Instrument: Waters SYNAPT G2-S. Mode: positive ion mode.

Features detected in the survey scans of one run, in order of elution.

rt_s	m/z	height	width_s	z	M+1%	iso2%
386	192.123	6.3e2	14	-	-	-
387	332.131	8.2e2	7	-	-	-
387	109.076	7.1e2	12	-	-	-
387	171.095	6.2e2	14	-	-	-
387	238.144	5.2e2	7	-	-	-
387	159.044	5.0e2	5	-	-	-
387	315.167	4.8e2	10	-	-	-
389	382.109	1.8e3	7	-	-	-
389	758.214	6.9e2	15	-	-	-
389	242.152	5.6e2	9	-	-	-
390	190.144	2.2e3	9	1	13	-
390	271.062	1.3e3	7	-	-	-
390	243.145	1.1e3	22	-	-	-
390	335.110	8.8e2	8	-	-	-
390	156.065	4.8e2	14	-	-	-
391	447.091	2.5e3	7	-	-	-
391	612.183	4.8e2	30	1	44	-
392	335.100	1.6e3	6	1	17	-
392	180.102	1.5e3	11	-	-	-
392	319.126	1.5e3	18	1	20	-
392	283.139	6.5e2	9	-	-	-
392	297.758	5.8e2	10	-	-	-
392	297.627	5.2e2	4	-	-	-
392	297.746	5.2e2	5	-	-	-
393	279.134	2.7e3	9	1	16	-
393	164.070	2.4e3	7	1	17	-
393	126.055	1.9e3	7	-	-	-
393	251.139	1.6e3	22	-	-	-
393	211.144	1.2e3	7	-	-	-
393	834.245	6.4e2	11	-	-	-
393	297.740	5.1e2	8	-	-	-
394	118.061	2.5e3	13	-	-	-
395	204.032	9.1e2	12	-	-	-
395	167.071	8.4e2	5	-	-	-
395	112.076	8.2e2	13	-	-	-
395	293.149	7.8e2	5	-	-	-
395	144.113	6.2e2	12	-	-	-
395	159.077	5.8e2	13	-	-	-
396	112.076	8.0e2	13	-	-	-
396	832.242	6.6e2	11	-	-	-
397	344.206	2.3e3	6	1	23	-
397	175.108	1.1e3	12	-	-	-
397	111.055	8.3e2	7	-	-	-
397	246.080	6.8e2	5	-	-	-
397	228.069	6.1e2	8	-	-	-
397	310.176	5.8e2	17	-	-	-
398	104.071	1.9e3	9	-	-	-
398	245.113	7.2e2	9	-	-	-
398	686.203	7.1e2	16	-	-	-
399	346.221	2.0e3	8	1	16	-
399	196.097	8.0e2	9	-	-	-
399	335.075	7.6e2	6	-	-	-
400	156.102	2.1e3	8	1	13	-
400	273.108	1.3e3	5	-	-	-
400	141.066	1.1e3	6	-	-	-
400	432.085	9.9e2	5	-	-	-
400	332.134	9.8e2	6	-	-	-
400	759.218	8.5e2	23	-	-	-
400	180.087	8.1e2	11	-	-	-
400	259.081	6.1e2	15	-	-	-
400	315.167	6.0e2	9	-	-	-
400	335.071	5.8e2	8	-	-	-
401	685.202	1.3e3	33	-	-	-
401	316.212	1.0e3	5	-	-	-
401	291.104	9.2e2	8	-	-	-
401	114.055	5.8e2	8	-	-	-
401	260.124	5.0e2	14	-	-	-
402	325.113	1.9e3	13	1	23	-
402	130.098	1.9e3	8	-	-	-
402	367.149	1.9e3	14	-	-	-
402	273.181	1.4e3	12	1	20	-
402	286.176	1.1e3	11	-	-	-
402	109.029	9.0e2	8	-	-	-
402	132.065	7.7e2	8	-	-	-
402	687.200	4.8e2	12	-	-	-
403	252.053	2.6e3	9	-	-	-
403	295.165	1.9e3	14	1	18	-
403	298.092	1.2e3	7	-	-	-
403	289.091	1.2e3	15	-	-	-
403	360.149	9.8e2	12	-	-	-
403	216.123	6.7e2	13	-	-	-
403	271.080	5.6e2	14	-	-	-
403	707.219	5.5e2	5	-	-	-
405	212.092	1.3e3	9	1	18	-
405	302.089	8.5e2	11	-	-	-
405	152.036	7.7e2	5	-	-	-
405	122.060	5.4e2	9	-	-	-
406	247.165	1.8e3	14	1	18	-
406	142.086	1.3e3	14	-	-	-
406	832.239	1.0e3	31	-	-	-
406	323.158	9.3e2	6	1	28	-
406	133.062	6.7e2	8	-	-	-
406	219.133	5.3e2	6	-	-	-
407	289.175	2.0e3	8	1	15	-
407	258.097	1.5e3	8	-	-	-
407	338.087	1.4e3	5	-	-	-
407	323.161	1.1e3	8	-	-	-
407	178.950	1.1e3	4	-	-	-
407	213.124	1.0e3	24	-	-	-
407	173.020	7.2e2	4	-	-	-
